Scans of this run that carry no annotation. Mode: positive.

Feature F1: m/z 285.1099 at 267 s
mz = np.array([177.0675, 191.1045, 269.1501, 270.1855, 194.9871, 195.1042, 262.7424, 195.1440, 120.0860, 195.0761, 94.8811, 194.9661, 195.0427, 168.1567])
int = np.array([1000, 129, 89, 80, 67, 65, 63, 60, 60, 59, 53, 51, 50, 49])

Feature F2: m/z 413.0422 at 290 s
mz = np.array([325.0643, 340.9306, 270.2089, 195.1213, 352.9239, 369.0534, 120.0938, 343.1714, 195.1825, 262.7416, 195.1675, 409.3112, 142.9210, 195.2002])
int = np.array([1000, 322, 124, 123, 117, 112, 110, 100, 86, 81, 80, 79, 71, 66])

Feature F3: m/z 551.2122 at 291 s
mz = np.array([287.1005, 507.2089, 533.1890, 446.1939, 340.9482, 489.1995, 328.1509, 534.1712, 311.1240, 361.1400, 379.1501, 415.1476, 329.1341, 467.1059])
int = np.array([1000, 180, 174, 129, 109, 103, 96, 72, 68, 61, 60, 58, 53, 48])

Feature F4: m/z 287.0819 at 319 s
mz = np.array([177.0675, 195.0653, 269.1014, 270.1674, 195.1246, 262.7443, 94.8737, 130.0648, 195.1947])
int = np.array([1000, 122, 109, 73, 60, 51, 49, 49, 41])

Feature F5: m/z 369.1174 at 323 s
mz = np.array([177.0547, 340.9649, 176.0711, 351.2007, 270.1817, 195.0505, 343.1855, 195.2099, 120.0808, 195.1400, 352.8866, 195.1604, 195.1087, 262.7507])
int = np.array([1000, 357, 177, 144, 121, 111, 110, 104, 101, 98, 97, 96, 91, 86])

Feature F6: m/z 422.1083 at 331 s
mz = np.array([406.0853, 230.0533, 229.0497, 340.9406, 283.6850])
int = np.array([1000, 286, 149, 92, 50])

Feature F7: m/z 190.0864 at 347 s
mz = np.array([148.0757, 54.7033, 54.7157, 54.7295, 54.7240, 70.2769, 54.7065, 54.7597, 54.7091, 54.7205, 54.7715, 54.7481, 162.0547, 70.2844])
int = np.array([1000, 503, 472, 400, 365, 329, 313, 309, 305, 296, 265, 260, 246, 243])

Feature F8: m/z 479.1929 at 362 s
mz = np.array([303.1003, 340.9608, 285.1494, 267.1387, 467.0843, 195.1799, 195.2319, 343.1637, 474.9621, 262.7340, 352.9139, 270.1913, 322.6968, 120.0865])
int = np.array([1000, 428, 385, 258, 218, 135, 134, 125, 120, 111, 102, 102, 94, 93])

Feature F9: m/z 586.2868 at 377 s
mz = np.array([410.2541, 340.9226, 467.0996, 571.6179, 262.7460, 270.1826, 352.8876, 195.1959, 343.1796, 474.9300, 195.1584, 322.8766, 195.1775, 480.3256])
int = np.array([1000, 270, 147, 133, 92, 92, 85, 73, 70, 69, 67, 60, 58, 56])

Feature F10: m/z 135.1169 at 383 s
mz = np.array([107.0854, 93.0698, 120.0825, 94.8798])
int = np.array([1000, 483, 165, 116])

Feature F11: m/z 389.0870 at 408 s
mz = np.array([213.0546, 340.9873, 270.1697, 195.1456, 262.7376, 343.1681, 195.2193, 352.8716, 120.0746, 340.9388, 195.0909, 195.1968, 195.0689, 322.7940])
int = np.array([1000, 240, 77, 72, 70, 69, 68, 64, 63, 59, 53, 43, 41, 41])

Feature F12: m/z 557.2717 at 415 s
mz = np.array([497.2391, 479.2273, 303.1963, 321.2068, 340.9690, 467.1059, 270.1695, 195.1692, 474.9265, 343.1772, 352.8746, 195.2493, 262.7450, 348.9268])
int = np.array([1000, 385, 379, 310, 289, 143, 95, 95, 89, 84, 83, 81, 77, 72])

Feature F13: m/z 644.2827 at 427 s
mz = np.array([305.1866, 468.2497, 340.9554, 571.6092, 293.1859, 467.0924, 262.7402, 352.8846, 343.1720, 270.1765, 409.2643, 195.1125, 195.1280, 474.9417])
int = np.array([1000, 794, 389, 271, 254, 205, 123, 121, 118, 116, 110, 104, 103, 103])

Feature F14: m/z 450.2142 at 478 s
mz = np.array([274.1838, 257.1574, 179.1432, 340.9790, 340.9435, 161.1326, 433.1870, 195.0684, 343.1705, 195.1185, 195.2048, 262.7434, 120.0768, 352.8709])
int = np.array([1000, 565, 131, 119, 103, 82, 80, 65, 58, 57, 52, 50, 47, 47])

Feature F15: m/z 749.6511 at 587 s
mz = np.array([375.3295, 341.0297, 672.5981, 467.0804, 571.5662, 352.8664, 343.1619, 571.6579, 195.2138, 474.9102, 262.7307, 270.1693, 195.1538, 195.0919])
int = np.array([1000, 325, 251, 182, 146, 117, 115, 115, 112, 99, 87, 85, 83, 79])

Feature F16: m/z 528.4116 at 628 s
mz = np.array([511.3846, 341.0543, 467.0945, 341.0158, 195.2342, 343.1725, 262.7439, 352.8467, 195.1883, 474.9497, 409.2166, 270.1479, 340.9222, 322.9257])
int = np.array([1000, 339, 288, 277, 175, 140, 138, 138, 126, 121, 120, 106, 95, 89])

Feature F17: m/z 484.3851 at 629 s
mz = np.array([467.3578, 341.0147, 467.1049, 352.8642, 270.1617, 343.1832, 195.2422, 195.1626, 120.0721, 474.9477, 262.7453, 409.2375, 195.2025, 341.0613])
int = np.array([1000, 480, 289, 206, 204, 188, 183, 170, 150, 142, 129, 126, 122, 113])

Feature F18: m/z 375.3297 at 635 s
mz = np.array([313.2375, 341.0211, 211.2062, 352.8744, 270.1717, 343.1726, 120.0769, 195.1635, 262.7426, 195.1866, 94.8751, 195.2408, 195.2124, 340.9774])
int = np.array([1000, 295, 206, 118, 106, 98, 89, 79, 79, 68, 67, 65, 63, 56])

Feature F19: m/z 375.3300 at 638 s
mz = np.array([313.2378, 340.9945, 211.2051, 343.1666, 352.8978, 270.1878, 262.7404, 120.0842, 195.1796, 195.2185, 341.0373, 94.8808, 195.2339, 340.8860])
int = np.array([1000, 305, 214, 142, 124, 118, 113, 101, 99, 98, 94, 93, 85, 68])

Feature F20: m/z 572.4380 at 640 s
mz = np.array([555.4108, 341.0159, 467.0889, 352.8547, 270.1557, 343.1685, 195.2192, 415.2565, 341.1195, 409.2250, 262.7384, 474.9149, 195.1598, 195.1931])
int = np.array([1000, 340, 231, 144, 134, 133, 101, 99, 95, 95, 92, 85, 83, 81])

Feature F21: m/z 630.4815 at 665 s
mz = np.array([613.4529, 340.9855, 571.6700, 467.0969, 459.2816, 287.2569, 195.2127, 270.2039, 352.9206, 343.1752, 322.8424, 474.9433])
int = np.array([1000, 155, 94, 90, 76, 69, 62, 51, 50, 47, 45, 44])

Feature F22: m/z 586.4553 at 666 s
mz = np.array([569.4262, 340.9984, 571.6357, 467.0958, 415.2537, 270.1890, 287.2570, 352.8986, 195.1819, 343.1750, 262.7424, 243.2329, 168.1566, 474.9474])
int = np.array([1000, 175, 115, 96, 83, 68, 66, 65, 57, 57, 47, 43, 43, 41])

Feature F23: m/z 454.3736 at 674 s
mz = np.array([437.3477, 341.0292, 195.2146, 352.8506, 343.1633, 270.1525, 120.0684, 262.7352, 409.2232, 348.9311, 142.8904, 195.1816, 341.1375])
int = np.array([1000, 186, 90, 80, 73, 62, 56, 54, 54, 47, 43, 42, 41])

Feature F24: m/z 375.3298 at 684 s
mz = np.array([313.2376, 341.0225, 211.2066, 270.1571, 195.2165, 195.1978, 352.8603, 94.8701, 343.1535, 120.0700, 262.7251, 195.1667, 348.8903, 340.9635])
int = np.array([1000, 379, 184, 158, 156, 145, 141, 126, 120, 119, 98, 96, 88, 86])

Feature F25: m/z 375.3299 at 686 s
mz = np.array([313.2377, 340.9789, 211.2060, 270.1754, 352.8816, 195.2291, 262.7431, 195.1678, 343.1750, 120.0786, 195.0934, 195.1470, 94.8770, 142.9034])
int = np.array([1000, 420, 256, 150, 147, 138, 117, 117, 113, 102, 86, 84, 83, 82])

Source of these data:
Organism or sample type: Homo sapiens
Acquired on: LTQ Orbitrap
Sample: time: 120 min; method: positive ionization, DDA, LTQ Orbitrap; treatment: blueberry (Vaccinium corymbosum) supplement; material: urine
Dataset: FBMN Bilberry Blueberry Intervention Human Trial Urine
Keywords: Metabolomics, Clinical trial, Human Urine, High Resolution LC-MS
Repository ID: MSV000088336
